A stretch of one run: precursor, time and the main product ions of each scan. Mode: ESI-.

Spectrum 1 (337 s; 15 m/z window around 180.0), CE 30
peak_mz abundance
61.9869 21
112.9842 20
116.9272 65
118.9649 544
143.9318 27
146.9599 1000
147.9633 29
150.9529 31
154.9461 72
168.9615 28
174.9550 62
177.0179 23

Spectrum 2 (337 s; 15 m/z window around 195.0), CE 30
peak_mz abundance
57.0330 285
57.9967 199
58.9931 817
59.0122 145
61.9869 1000
73.0281 144
99.9244 512
102.9474 206
115.9193 536
129.0545 296
135.0439 193
139.1112 247
142.9236 229
143.9319 186
144.8652 145
150.9141 224
154.9467 190
155.1068 323
160.8411 418
160.9759 148
162.8381 319
168.9617 850
170.9364 262
172.9326 164
177.9019 343
182.9772 194
191.0149 152
194.9047 321

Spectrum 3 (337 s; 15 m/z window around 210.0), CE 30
peak_mz abundance
57.0330 159
59.0123 150
93.0329 143
115.9191 113
116.9269 235
120.9606 121
134.9590 91
142.9236 483
144.0078 693
146.9595 82
152.9697 144
158.0107 84
159.0071 151
160.9340 151
162.9543 164
171.0189 103
171.1008 88
172.0031 109
177.9019 116
178.9101 297
180.9648 1000
181.9652 166
182.9621 210
182.9778 120
197.9911 539
204.0290 219
207.0110 311
207.1380 103

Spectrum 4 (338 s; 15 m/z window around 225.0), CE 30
peak_mz abundance
59.0124 381
87.0074 256
97.0644 350
115.9197 292
130.9823 537
132.9801 402
136.9309 346
142.9233 558
146.9600 369
164.9263 291
166.9853 242
167.1430 548
177.9026 478
180.9652 521
183.1382 213
184.8760 397
185.8741 276
187.8715 282
191.9172 354
194.9807 764
196.9426 792
196.9937 431
198.9386 211
202.8868 276
211.1332 952
218.0304 952
219.0267 726
225.1857 1000

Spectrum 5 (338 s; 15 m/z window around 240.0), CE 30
peak_mz abundance
57.0331 95
59.0123 107
68.9943 41
79.9559 49
87.0073 270
97.0644 67
99.0437 58
102.0037 75
102.9549 56
103.0000 232
111.0438 49
116.9271 65
118.9649 177
138.9282 43
142.9239 73
146.9599 1000
150.9142 103
153.0911 62
174.9550 844
178.9317 42
181.1594 70
194.9048 46
196.9431 112
197.1542 61
223.0292 43
225.1485 67
239.0663 62
239.2012 117

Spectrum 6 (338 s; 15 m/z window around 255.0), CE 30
peak_mz abundance
57.0329 66
59.0123 68
61.9868 48
73.0280 26
79.9556 39
83.8198 24
87.0072 73
92.3449 23
97.0643 37
99.0438 29
111.0798 51
112.9841 76
115.9193 84
116.9270 89
127.7376 22
129.0193 81
130.0160 244
131.0121 253
131.6680 22
164.9297 27
178.9990 27
185.0127 29
208.9223 37
210.9043 42
218.0300 73
251.2022 29
255.1976 191
255.2323 1000

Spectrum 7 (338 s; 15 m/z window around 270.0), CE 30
peak_mz abundance
57.0330 45
59.0123 69
71.0487 30
87.0073 60
96.9586 273
107.0486 73
121.0281 530
125.0961 23
127.1115 598
129.1263 27
130.0155 43
130.9827 29
131.0125 139
134.0360 1000
135.0441 25
138.9270 25
147.0076 82
158.9771 36
180.9654 78
199.1697 26
205.1597 46
208.9597 54
225.2230 46
233.1552 85
265.1470 177
266.1511 34
269.2121 182
270.2144 31

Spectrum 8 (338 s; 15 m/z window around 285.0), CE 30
peak_mz abundance
57.0331 97
59.0124 88
87.0074 53
96.9585 98
97.0643 50
102.9875 50
118.9650 119
120.9607 121
127.1110 72
130.9823 135
132.9802 84
134.0360 63
135.0398 51
146.9600 398
148.9558 125
158.9775 85
164.9265 52
174.9548 197
194.9811 86
196.9421 50
213.1854 50
281.2498 59
283.2322 50
283.2638 1000
283.2935 64
284.2666 239
285.0400 86
285.2076 57

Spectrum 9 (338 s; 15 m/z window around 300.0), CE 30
peak_mz abundance
57.0331 101
59.0125 84
61.9869 53
87.0074 93
96.9586 133
97.0647 65
102.9556 66
108.0205 79
118.9649 127
136.9307 171
146.9600 1000
164.9265 174
174.9550 704
183.0109 332
196.9431 70
253.2539 52
266.1202 71
279.2330 58
281.1415 54
293.1797 55
297.1523 608
297.2094 74
297.2429 932
298.1551 117
298.2455 202
299.1516 56
299.2578 410
300.2629 74

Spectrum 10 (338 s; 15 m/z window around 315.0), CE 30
peak_mz abundance
57.0330 77
59.0124 45
61.9867 28
79.9560 34
87.0073 34
96.9589 38
97.0641 22
99.0435 36
112.9843 42
118.9648 33
146.9600 174
160.1270 20
174.9551 118
183.0111 655
184.0166 81
185.0067 40
196.9417 24
199.1687 23
311.1685 1000
311.2594 63
312.1706 159
313.1092 42
313.1664 59
313.2731 32
315.2544 29

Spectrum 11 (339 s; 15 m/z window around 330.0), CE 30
peak_mz abundance
57.0331 43
59.0124 32
61.9869 25
68.9942 35
79.9559 35
87.0074 60
95.0486 30
96.9583 29
97.0642 40
113.0593 28
119.0487 24
183.0111 636
184.0173 84
185.0071 33
197.0258 27
325.1838 1000
325.2714 40
326.1869 200
327.1827 62
327.2539 41

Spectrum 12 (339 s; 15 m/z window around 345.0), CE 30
peak_mz abundance
57.0333 107
79.9557 60
87.0072 137
96.9588 88
97.0647 87
121.0280 52
123.4515 47
127.1114 86
134.0363 146
145.8077 48
146.9594 71
180.9648 154
183.0111 976
184.0172 68
196.9427 57
197.0281 63
214.9089 56
277.1436 167
278.0313 59
282.9290 49
335.6900 48
339.1998 1000
339.2891 661
340.2032 255
340.2934 150
341.1986 84
341.2686 78
341.3063 129

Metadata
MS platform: Thermo Q Exactive Orbitrap
Preparation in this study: His6-tagged bait purified on Ni-NTA magnetic beads, size-exclusion cleanup, ligands released in 80% methanol; C18 reversed-phase LC, Q Exactive Orbitrap, positive and negative full MS 50-1000 m/z at 70,000 resolution.
Material: small molecule standard mixes
Run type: standard
Method: negative ion mode, C18 reversed phase
This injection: sample source: standards (STD); pulldowngroup: standards
Dataset: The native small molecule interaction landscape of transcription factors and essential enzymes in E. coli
